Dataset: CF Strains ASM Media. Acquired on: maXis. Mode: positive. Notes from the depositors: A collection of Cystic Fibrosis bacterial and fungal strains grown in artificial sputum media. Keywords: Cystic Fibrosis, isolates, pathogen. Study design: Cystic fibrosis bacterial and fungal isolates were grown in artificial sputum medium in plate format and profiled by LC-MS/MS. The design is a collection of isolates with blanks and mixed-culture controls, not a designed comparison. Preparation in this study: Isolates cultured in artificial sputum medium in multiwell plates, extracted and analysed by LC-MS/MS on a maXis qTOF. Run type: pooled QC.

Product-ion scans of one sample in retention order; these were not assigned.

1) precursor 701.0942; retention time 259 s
355.046 : 10000 / 333.061 : 5264 / 356.046 : 1099 / 334.066 : 970 / 391.019 : 771 / 311.087 : 611 / 357.047 : 590 / 335.061 : 536 / 385.044 : 498 / 659.101 : 439

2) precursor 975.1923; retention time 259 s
355.045 : 10000 / 356.046 : 2476 / 333.060 : 1609 / 357.043 : 726 / 660.097 : 481

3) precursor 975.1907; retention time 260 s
355.044 : 10000 / 333.063 : 2246 / 356.048 : 1113 / 334.063 : 673 / 357.038 : 402

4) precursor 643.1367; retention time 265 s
333.064 : 10000 / 334.073 : 2317 / 367.030 : 1174 / 144.071 : 1142 / 113.985 : 930 / 507.077 : 914 / 335.072 : 897 / 134.999 : 881 / 230.972 : 881 / 450.006 : 848

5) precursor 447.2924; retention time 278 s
447.293 : 10000 / 358.659 : 1862 / 194.042 : 1682 / 279.979 : 1570 / 328.961 : 1503 / 199.067 : 1166 / 312.937 : 1166 / 256.966 : 1144 / 188.962 : 1121 / 80.948 : 1099

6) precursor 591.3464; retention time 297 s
278.190 : 10000 / 279.193 : 2827 / 233.131 : 2495 / 280.197 : 507

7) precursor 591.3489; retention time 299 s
278.190 : 10000 / 279.193 : 2878 / 233.131 : 2118

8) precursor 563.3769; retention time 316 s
563.378 : 10000 / 425.397 : 1332 / 272.897 : 1311 / 396.212 : 1311 / 427.051 : 1271 / 211.033 : 1250 / 151.003 : 1209 / 223.047 : 1188 / 308.972 : 1188 / 133.029 : 1168

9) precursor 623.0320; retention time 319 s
623.034 : 10000 / 540.007 : 7227 / 477.987 : 4901 / 558.017 : 3734 / 475.988 : 2165 / 455.990 : 2074 / 393.969 : 1917 / 351.961 : 1578 / 415.971 : 1505 / 289.944 : 1120

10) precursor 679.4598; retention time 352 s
679.460 : 10000 / 116.937 : 925 / 164.928 : 861 / 563.483 : 797 / 565.118 : 797 / 676.540 : 797 / 388.768 : 732 / 462.045 : 720 / 591.324 : 720 / 338.131 : 707

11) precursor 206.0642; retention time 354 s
184.112 : 10000 / 149.011 : 3669 / 194.092 : 3511 / 171.019 : 3086 / 135.853 : 2925 / 82.979 : 2712 / 84.991 : 2712 / 185.114 : 2712 / 153.057 : 2500 / 200.249 : 2394

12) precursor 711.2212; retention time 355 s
416.101 : 10000 / 398.092 : 8140 / 336.120 : 3821 / 417.105 : 1807 / 399.093 : 1616 / 337.123 : 1473 / 388.064 : 696 / 268.094 : 565 / 418.108 : 502 / 711.215 : 498

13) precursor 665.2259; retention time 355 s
352.094 : 10000 / 353.097 : 2406 / 336.118 : 1193 / 354.094 : 878

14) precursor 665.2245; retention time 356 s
352.095 : 10000 / 354.090 : 2092 / 336.118 : 2037 / 353.100 : 1438 / 140.065 : 673 / 161.041 : 599 / 238.135 : 599 / 541.228 : 590 / 326.080 : 562 / 570.057 : 544

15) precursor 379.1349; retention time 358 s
336.120 : 10000 / 337.123 : 2576 / 333.106 : 1716 / 328.108 : 967 / 269.105 : 922 / 268.097 : 804 / 289.241 : 668 / 332.040 : 587 / 340.134 : 560 / 339.251 : 551

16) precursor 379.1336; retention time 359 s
336.121 : 10000 / 342.116 : 2551 / 328.101 : 2496 / 337.127 : 2483 / 338.125 : 1664 / 333.113 : 1597 / 305.075 : 1105 / 354.137 : 873 / 285.179 : 859 / 289.130 : 846

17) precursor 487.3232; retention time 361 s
268.096 : 10000 / 333.111 : 5117 / 342.114 : 4795 / 328.103 : 4565 / 314.083 : 3684 / 388.105 : 3113 / 319.097 : 2512 / 316.085 : 1812 / 276.090 : 1642 / 269.100 : 1521

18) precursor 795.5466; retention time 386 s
795.543 : 10000 / 255.156 : 1541 / 630.967 : 1471 / 375.896 : 1379 / 644.995 : 1310 / 736.471 : 1241 / 474.139 : 1196 / 214.920 : 1149 / 376.142 : 1127 / 703.889 : 1058

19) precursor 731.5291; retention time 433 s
184.073 : 10000 / 115.033 : 2554 / 87.041 : 1797 / 589.514 : 1608 / 591.681 : 1537 / 434.920 : 1395 / 95.084 : 1371 / 204.108 : 1324 / 287.135 : 1300 / 109.102 : 1277

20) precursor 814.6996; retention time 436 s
184.073 : 10000 / 677.632 : 1218 / 531.152 : 1125 / 185.042 : 1088 / 554.985 : 1070 / 185.070 : 1033 / 150.857 : 959 / 725.552 : 959 / 242.285 : 922 / 322.097 : 904

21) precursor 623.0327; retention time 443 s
540.007 : 10000 / 623.031 : 9329 / 475.992 : 3848 / 477.992 : 3732 / 558.015 : 3572 / 393.969 : 2317 / 455.990 : 2274 / 331.951 : 1711 / 478.999 : 1711 / 413.976 : 1477

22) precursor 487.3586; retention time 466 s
487.361 : 10000 / 90.977 : 2183 / 151.106 : 1630 / 276.177 : 1603 / 148.939 : 1492 / 82.945 : 1437 / 367.247 : 1437 / 485.301 : 1437 / 213.111 : 1409 / 96.919 : 1326

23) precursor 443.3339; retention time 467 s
443.332 : 10000 / 255.274 : 1663 / 99.046 : 1516 / 157.082 : 1494 / 433.698 : 1453 / 203.118 : 1389 / 297.117 : 1305 / 216.982 : 1158 / 162.943 : 1116 / 249.037 : 1116

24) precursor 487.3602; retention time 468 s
487.360 : 10000 / 142.950 : 1566 / 328.348 : 1470 / 250.866 : 1180 / 287.129 : 1133 / 155.078 : 1108 / 124.999 : 1060 / 362.161 : 988 / 411.426 : 940 / 390.165 : 844

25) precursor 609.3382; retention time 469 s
609.339 : 10000 / 207.106 : 1803 / 245.072 : 1635 / 103.038 : 1538 / 607.359 : 1370 / 407.914 : 1250 / 310.925 : 1178 / 385.725 : 1178 / 322.875 : 1106 / 538.964 : 1082

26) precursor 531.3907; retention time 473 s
531.384 : 10000 / 172.105 : 1476 / 121.063 : 1393 / 357.143 : 1372 / 369.113 : 1372 / 311.153 : 1351 / 86.059 : 1289 / 127.093 : 1248 / 332.153 : 1185 / 305.210 : 1164

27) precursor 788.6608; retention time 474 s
184.074 : 10000 / 87.043 : 1382 / 97.103 : 1311 / 145.013 : 1293 / 606.547 : 1221 / 328.125 : 1131 / 147.989 : 1113 / 247.246 : 1077 / 311.301 : 1005 / 177.106 : 988

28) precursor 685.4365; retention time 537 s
685.434 : 10000 / 184.075 : 941 / 665.456 : 761 / 324.967 : 582 / 120.969 : 573 / 363.133 : 565 / 253.144 : 479 / 151.150 : 462 / 95.088 : 453 / 242.836 : 436

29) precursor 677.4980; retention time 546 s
663.453 : 10000 / 607.387 : 4404 / 175.130 : 2546 / 537.489 : 2505 / 538.488 : 2463 / 117.089 : 2338 / 664.462 : 1732 / 577.510 : 1566 / 661.670 : 1523 / 115.076 : 1503

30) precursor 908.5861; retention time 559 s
162.076 : 10000 / 575.501 : 5742 / 577.514 : 3970 / 576.506 : 2010 / 356.063 : 1605 / 740.512 : 1334 / 578.519 : 1301 / 124.087 : 1284 / 245.065 : 1182 / 789.537 : 1182
